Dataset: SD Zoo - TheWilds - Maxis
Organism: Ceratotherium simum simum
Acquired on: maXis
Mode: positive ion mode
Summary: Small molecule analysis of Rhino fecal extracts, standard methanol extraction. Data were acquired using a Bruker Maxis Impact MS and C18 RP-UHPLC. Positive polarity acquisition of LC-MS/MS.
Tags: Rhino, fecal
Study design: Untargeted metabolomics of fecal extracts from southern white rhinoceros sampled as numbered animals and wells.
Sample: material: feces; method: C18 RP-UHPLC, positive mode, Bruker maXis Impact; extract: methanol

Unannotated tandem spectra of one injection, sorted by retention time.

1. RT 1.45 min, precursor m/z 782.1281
144.0817:100 145.0847:14 161.1077:20 622.0287:19

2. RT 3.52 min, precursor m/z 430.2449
99.0462:7 115.0398:16 123.1159:9 159.0660:18 216.1243:100 217.1280:15 385.0527:4 430.2411:7

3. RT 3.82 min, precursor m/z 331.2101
107.0497:12 207.0805:19 210.0679:15 221.0976:29 225.0929:75 239.1072:13 249.0925:48 250.0976:13 253.0868:25 267.1034:100 268.1048:20 277.0870:18 295.0959:34 331.2100:91

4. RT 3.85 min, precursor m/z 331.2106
107.0516:10 197.0941:8 207.0799:8 210.0681:8 221.0957:16 225.0925:31 249.0894:22 250.0934:7 253.0850:10 267.1031:49 268.1098:9 277.0878:8 295.0949:10 331.2104:100

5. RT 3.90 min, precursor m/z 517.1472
209.0857:5 237.1171:4 284.0712:4 295.1516:5 311.0830:4 333.0621:25 423.1252:4 473.1192:5 473.1635:15 501.1082:8 514.2676:4 517.1478:100

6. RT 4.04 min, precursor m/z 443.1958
223.0637:14 241.0768:49 242.0774:8 259.0857:100 260.0901:14 277.0965:91 278.0990:12 295.1115:9 443.1989:9

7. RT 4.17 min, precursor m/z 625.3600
344.1739:4 468.2505:9 477.9919:7 540.0064:13 558.0154:5 593.3347:5 622.0290:100 623.0317:26

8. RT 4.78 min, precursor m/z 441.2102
123.0422:48 188.0582:52 205.0851:66 209.0788:41 237.1106:45 251.1265:41 253.1407:52 275.1220:32 287.1174:63 297.1609:44 305.1306:100 311.1522:30 424.2602:30 439.2307:37

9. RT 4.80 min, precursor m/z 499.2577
231.0909:5 237.1103:5 251.0953:8 267.1201:4 269.1064:32 270.1116:6 287.1180:62 288.1210:9 305.1272:100 306.1312:13 323.1404:8 386.2670:4 499.2568:13

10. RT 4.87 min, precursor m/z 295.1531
210.0786:5 239.0631:6 259.0662:7 264.0520:15 279.0749:100 280.0786:9

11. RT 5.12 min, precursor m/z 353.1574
95.0882:8 123.0399:5 139.0067:8 235.0934:5 261.1174:5 293.1348:12 351.1769:7 353.1572:100

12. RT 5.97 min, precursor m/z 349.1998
133.0964:7 139.0075:8 177.0165:5 179.1080:5 225.0765:6 237.1098:6 293.1336:14 349.1981:100

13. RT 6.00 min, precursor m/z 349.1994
177.1227:4 293.1344:7 349.1993:100

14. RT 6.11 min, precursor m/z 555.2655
123.0843:7 137.0580:8 158.0791:6 177.0903:5 179.0690:8 181.0854:8 195.1021:11 197.0803:8 267.1159:6 311.1469:9 388.2032:6 483.2766:10 527.2640:8 555.2622:100

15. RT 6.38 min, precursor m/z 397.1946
93.0704:8 123.0443:5 195.1001:6 209.0786:9 223.0914:6 237.1090:8 263.2019:5 311.1900:10 337.1675:5 397.1990:100

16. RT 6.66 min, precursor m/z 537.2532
123.0418:5 165.0557:3 203.1106:3 211.0930:4 237.1093:7 251.1218:3 295.1525:3 351.1829:3 421.2346:3 493.2211:6 510.2622:3 535.2836:3 535.3273:3 537.2512:100

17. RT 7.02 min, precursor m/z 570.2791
123.0426:21 137.0588:12 195.1032:12 197.0767:11 235.1344:10 237.1065:12 267.1157:11 323.1521:10 441.2561:12 479.2439:15 523.2786:20 567.2540:100 568.2620:39 570.2745:73

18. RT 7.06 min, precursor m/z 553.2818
251.1232:5 481.3033:7 509.2275:4 509.2575:4 522.2259:13 523.2296:8 523.2696:9 524.2679:3 525.2883:6 551.2661:84 551.3538:7 553.2808:100

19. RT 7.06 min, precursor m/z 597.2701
123.1146:5 195.1004:8 209.0811:6 235.1281:7 255.1474:9 265.1398:5 295.1565:7 521.2607:18 565.2449:100 566.2479:31 567.2620:8 595.2669:18 595.3336:6 595.3784:15

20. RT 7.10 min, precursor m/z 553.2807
123.0433:10 195.0991:9 237.1067:11 295.1158:8 295.1534:7 311.1478:7 325.1530:8 495.2540:6 522.2220:19 523.2306:8 523.2693:13 551.2629:88 551.3620:21 553.2815:100

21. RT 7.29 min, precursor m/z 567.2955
95.0871:2 193.0837:2 237.1133:2 327.1417:2 351.1669:2 479.2512:2 493.2669:2 508.2925:4 523.2710:3 524.2733:1 538.2526:2 552.2850:2 565.2478:12 567.2983:100

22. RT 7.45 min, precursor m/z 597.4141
99.0433:36 123.0408:11 237.1118:15 469.1359:18 470.1427:14 498.1784:11 499.1840:31 570.1617:23 571.2024:100 572.1550:11 572.2084:22 573.1985:42 574.2114:16 597.4102:38

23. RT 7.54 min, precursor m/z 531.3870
123.0428:13 137.0612:4 153.0904:4 157.0181:4 169.0850:4 210.0825:3 223.0923:4 237.1143:7 251.1259:4 255.1193:7 267.1219:4 277.1490:4 295.1527:4 531.3863:100

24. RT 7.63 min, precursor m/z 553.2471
235.1330:5 463.2530:7 478.2359:13 479.2399:8 481.2613:14 482.2615:5 491.2522:6 509.2565:31 510.2510:12 525.2505:29 526.2519:9 535.2394:9 551.2665:100 553.2457:97

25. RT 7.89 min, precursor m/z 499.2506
123.0417:100 137.0580:38 179.1053:26 181.0844:75 193.0841:41 195.0990:57 197.0813:23 223.0957:32 237.1114:57 253.1109:22 295.1543:54 353.1890:22 369.1937:29 497.2710:29

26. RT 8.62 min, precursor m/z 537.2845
123.0426:12 191.0669:4 237.1105:10 282.2797:7 323.1470:8 353.1976:7 449.2311:6 463.2888:4 507.2720:4 509.2525:6 509.2960:7 535.2692:100 535.3380:7 537.2876:96

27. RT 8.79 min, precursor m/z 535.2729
123.0414:29 137.0613:8 177.0885:8 193.0833:9 197.0829:12 211.0966:11 237.1101:18 251.1265:14 267.1206:8 277.1419:9 282.2793:9 477.2562:8 533.3740:8 535.2725:100

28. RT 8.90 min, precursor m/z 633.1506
123.0423:10 181.0842:6 183.0644:5 193.0826:5 195.1030:6 223.0966:6 225.0597:5 235.1349:5 237.1123:12 253.1383:5 295.1494:7 311.1463:5 631.3258:7 633.1512:100

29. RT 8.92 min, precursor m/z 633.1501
123.0416:18 137.0585:14 138.0631:9 179.0683:10 181.0831:8 193.0798:7 197.0797:15 237.1086:16 255.1239:12 295.1516:11 327.1398:7 329.1541:15 631.4703:8 633.1505:100

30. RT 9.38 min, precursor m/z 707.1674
123.0442:8 179.0679:6 181.0839:5 184.8898:4 195.1001:5 237.1092:3 255.1228:4 293.1361:3 311.1450:3 357.0707:4 369.1937:4 421.2359:3 705.3731:5 707.1680:100

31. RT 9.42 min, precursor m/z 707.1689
123.0422:7 137.0569:9 181.0825:9 193.0827:11 197.0757:8 223.0946:7 237.1105:12 255.1245:10 269.1370:7 327.1438:10 329.1575:7 351.1800:10 369.1840:8 707.1675:100

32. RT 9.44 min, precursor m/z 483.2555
123.0431:54 177.0911:19 179.0673:26 181.0829:33 195.0986:29 197.0775:25 209.0797:25 223.0949:22 235.1310:31 237.1104:100 251.1270:22 295.1542:79 481.2720:30 483.2543:23

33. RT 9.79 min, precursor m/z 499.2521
123.0425:66 137.0582:28 179.0692:46 181.0855:47 193.0841:35 195.1011:32 209.0798:36 223.0950:30 235.1314:31 237.1110:100 251.1250:28 295.1514:38 309.1703:26 311.1465:34

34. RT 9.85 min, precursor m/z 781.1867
123.0418:17 137.0585:10 193.0825:8 197.0813:13 211.0976:7 237.1090:17 251.1256:8 255.1239:8 369.1927:8 383.1990:8 423.2371:7 425.2211:7 779.3963:8 781.1885:100

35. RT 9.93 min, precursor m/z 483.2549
123.0432:61 137.0565:43 179.0676:39 181.0863:55 193.0846:28 195.1010:45 209.0769:26 223.0953:25 235.1305:32 237.1115:100 251.1253:20 295.1519:45 481.2431:30 483.2568:34

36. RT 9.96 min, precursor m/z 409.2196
123.0427:30 177.0920:20 179.0689:54 179.1055:23 193.0826:14 195.1005:25 223.0939:29 237.1104:100 291.1567:16 293.1401:22 351.1785:39 407.2044:26 407.2407:24 409.2172:51

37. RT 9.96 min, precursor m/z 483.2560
123.0427:56 137.0581:20 179.0682:24 181.0826:36 193.0843:26 195.1003:47 209.0783:23 209.1135:19 223.0926:26 235.1295:23 237.1097:100 295.1510:38 481.2509:23 483.2571:29

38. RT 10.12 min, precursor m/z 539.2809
123.0413:41 181.0838:44 193.0837:46 195.1008:34 223.0951:25 237.1103:100 251.1238:31 267.1221:25 282.2801:42 293.1306:29 295.1502:46 409.2218:30 537.2715:39 539.2799:39

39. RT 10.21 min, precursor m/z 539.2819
123.0420:74 179.0681:27 181.0838:78 193.0844:42 195.1002:39 209.0784:27 223.0961:34 237.1104:100 251.1257:35 282.2799:50 295.1518:75 353.1954:33 537.2993:36 539.2848:41

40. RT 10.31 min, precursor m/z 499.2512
123.0432:67 137.0578:37 158.9631:29 179.0671:29 181.0840:68 193.0838:36 195.1006:42 209.0814:28 235.1324:43 237.1109:100 251.1254:42 295.1489:44 309.1665:32 497.2741:36

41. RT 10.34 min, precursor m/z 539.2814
123.0429:45 137.0580:25 181.0837:39 195.0992:27 209.0804:27 235.1292:32 237.1101:100 251.1231:22 282.2772:21 293.1392:30 295.1519:61 351.1776:26 537.2911:24 539.2795:26

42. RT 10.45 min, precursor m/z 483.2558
123.0429:69 177.0886:37 179.0701:29 181.0850:33 193.0848:24 195.1004:54 209.0776:32 223.0954:26 235.1323:30 237.1099:100 251.1255:33 295.1534:74 481.2481:28 483.2566:41

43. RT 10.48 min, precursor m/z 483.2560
123.0425:76 177.0904:30 179.0699:41 181.0845:48 193.0852:27 195.0987:46 209.0783:34 221.1165:27 223.0957:28 235.1301:42 237.1113:100 253.1414:28 295.1510:66 483.2585:25

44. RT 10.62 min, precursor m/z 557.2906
123.0417:83 137.0580:43 158.9646:33 179.0686:38 181.0844:68 193.0853:35 195.0992:62 209.0791:41 223.0939:35 235.1303:39 237.1096:100 251.1257:39 295.1514:59 557.2960:32

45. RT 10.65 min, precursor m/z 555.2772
123.0428:78 137.0581:45 179.0684:35 181.0844:49 193.0827:36 195.1014:51 197.0791:44 209.0790:36 221.1163:29 237.1095:100 251.1268:42 295.1546:68 311.1466:31 553.2929:33

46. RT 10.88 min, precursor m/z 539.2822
123.0430:73 137.0595:35 179.0683:47 181.0847:56 193.0849:49 195.0994:36 223.0925:40 237.1099:100 251.1271:37 295.1521:70 309.1670:40 351.1793:37 537.2605:33 539.2780:33

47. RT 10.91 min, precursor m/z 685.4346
123.0429:8 137.0573:7 181.0849:5 209.0829:5 226.9506:6 237.1113:8 295.1557:6 311.1469:6 323.1489:6 325.1626:5 369.1848:6 381.1867:5 385.1832:5 685.4348:100

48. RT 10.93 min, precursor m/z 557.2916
123.0426:95 158.9665:33 179.0673:35 181.0844:84 195.0994:52 197.0786:50 209.0777:36 226.9524:31 237.1099:100 251.1262:32 267.1227:28 295.1521:67 311.1505:31 555.2727:37

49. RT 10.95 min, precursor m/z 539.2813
123.0420:66 179.0688:28 181.0852:58 193.0836:30 195.1015:58 197.0793:26 221.1154:26 235.1315:32 237.1103:100 251.1261:31 295.1534:75 353.1956:28 537.2637:25 539.2845:34

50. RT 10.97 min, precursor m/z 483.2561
123.0427:90 179.0682:34 179.1042:30 181.0839:59 195.0999:42 209.0791:31 223.0939:38 235.1292:30 237.1100:100 251.1252:32 295.1524:55 353.1915:29 481.2420:30 483.2575:36

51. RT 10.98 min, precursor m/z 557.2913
123.0413:100 137.0582:49 158.9670:34 179.0687:43 181.0842:38 195.0994:51 197.0769:31 223.0959:32 237.1100:89 251.1246:44 295.1536:58 311.1452:31 555.2777:32 557.2943:34

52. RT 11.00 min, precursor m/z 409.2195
123.0429:18 177.0899:22 179.0683:58 179.1049:19 181.0822:18 195.1008:26 223.0950:30 237.1103:100 291.1596:16 293.1386:17 295.1528:23 351.1797:30 407.2021:23 409.2196:44

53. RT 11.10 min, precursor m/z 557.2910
123.0426:100 137.0578:32 179.0673:58 181.0837:63 193.0847:35 195.1006:70 197.0779:32 209.0799:37 237.1107:83 251.1256:43 293.1338:33 295.1525:69 311.1477:47 555.2747:33

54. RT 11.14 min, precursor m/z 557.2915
123.0422:63 137.0587:40 158.9643:27 179.0687:28 181.0844:50 193.0837:32 195.0994:64 197.0789:37 226.9540:34 237.1096:100 251.1245:38 253.1031:28 295.1530:47 311.1480:34

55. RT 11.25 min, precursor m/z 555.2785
123.0420:72 137.0572:31 179.0694:34 181.0846:49 195.0990:41 197.0781:32 223.0938:23 235.1319:26 237.1103:100 251.1282:31 295.1515:51 311.1417:24 351.1776:23 553.2980:23

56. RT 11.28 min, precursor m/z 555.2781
123.0424:69 158.9643:27 179.0693:39 181.0834:55 193.0836:27 195.0995:65 209.0802:27 223.0938:31 237.1090:100 251.1271:37 253.1030:28 295.1520:41 311.1452:39 553.2687:26

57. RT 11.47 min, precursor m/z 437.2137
123.0430:41 179.0679:51 181.0839:32 193.0847:55 195.0993:33 209.0776:44 223.0942:34 235.1305:33 237.1101:100 251.1286:46 265.1037:26 267.1209:61 435.2336:31 437.2115:55

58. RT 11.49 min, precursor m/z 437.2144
123.0423:50 179.0677:34 181.0848:26 193.0837:50 195.1023:27 209.0782:60 235.1329:30 237.1102:100 251.1260:31 265.1055:32 267.1204:30 435.2329:30 435.2707:28 437.2160:45

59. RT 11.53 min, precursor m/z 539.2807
123.0416:61 179.0691:31 181.0841:57 193.0851:29 195.1000:37 197.0797:30 209.0784:39 235.1299:28 237.1109:100 251.1261:39 282.2809:68 295.1525:76 351.1771:31 353.1931:25

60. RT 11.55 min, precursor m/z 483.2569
123.0424:70 179.0683:32 181.0846:51 193.0832:35 195.0991:42 209.0787:23 235.1323:29 237.1109:100 251.1244:21 293.1365:21 295.1493:48 481.2387:26 481.2751:22 483.2579:24

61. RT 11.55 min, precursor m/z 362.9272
90.9775:100 123.0421:24 158.9650:33 161.0198:17 179.0694:18 193.0817:23 226.9529:19 237.1094:29 295.1138:23 305.1345:18 307.1184:16 307.1535:30 361.1471:17 361.2372:16

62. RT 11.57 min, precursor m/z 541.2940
123.0426:83 137.0587:27 179.0692:30 181.0850:61 193.0837:33 195.1000:46 197.0788:30 209.0792:33 223.0943:27 237.1096:100 251.1246:34 293.1367:30 295.1510:72 539.2884:33

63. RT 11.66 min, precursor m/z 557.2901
123.0420:70 137.0598:56 158.9639:37 179.0688:38 181.0841:100 193.0839:47 195.0977:53 197.0790:58 209.0790:34 226.9502:41 237.1103:93 251.1275:33 295.1518:71 557.2983:32

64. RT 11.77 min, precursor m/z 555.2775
123.0431:99 137.0578:52 179.0689:33 181.0840:72 193.0850:42 195.1002:74 197.0784:38 223.0978:31 226.9518:34 237.1092:100 251.1269:56 295.1515:79 311.1502:43 553.2891:45

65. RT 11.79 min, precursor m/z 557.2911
123.0423:75 181.0835:100 193.0872:29 195.0999:70 197.0796:47 235.1299:42 237.1106:88 251.1256:37 255.1212:38 295.1516:47 311.1476:54 351.1790:31 555.3076:33 557.2911:34

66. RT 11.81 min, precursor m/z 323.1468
123.0426:23 177.0878:14 179.0684:22 191.0695:23 193.0828:17 209.0801:18 235.1316:55 237.1091:35 265.1057:78 267.1212:16 321.1324:15 321.1653:25 321.2049:18 323.1450:100

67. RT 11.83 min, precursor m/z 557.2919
123.0423:100 137.0564:54 179.0682:41 181.0841:73 195.1001:64 197.0787:41 226.9527:36 235.1318:36 237.1094:92 251.1270:38 295.1508:75 309.1697:32 311.1463:43 557.2861:41

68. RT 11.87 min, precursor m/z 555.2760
123.0422:75 179.0672:35 181.0844:53 193.0838:30 195.1001:50 197.0797:39 209.0780:39 223.0940:33 237.1090:100 251.1243:44 267.1184:34 295.1528:62 311.1461:37 553.2953:32

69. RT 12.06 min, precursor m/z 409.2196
123.0421:23 177.0887:16 179.0683:65 179.1030:15 193.0839:12 195.0984:19 209.0773:12 223.0944:20 237.1090:100 277.1404:15 291.1550:13 351.1758:24 407.2024:18 409.2202:31

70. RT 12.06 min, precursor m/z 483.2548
123.0425:45 179.0688:33 181.0838:58 193.0824:29 195.0999:57 209.0797:31 223.0929:23 235.1297:28 237.1099:100 251.1265:23 293.1370:24 295.1508:81 353.1919:27 481.2593:35
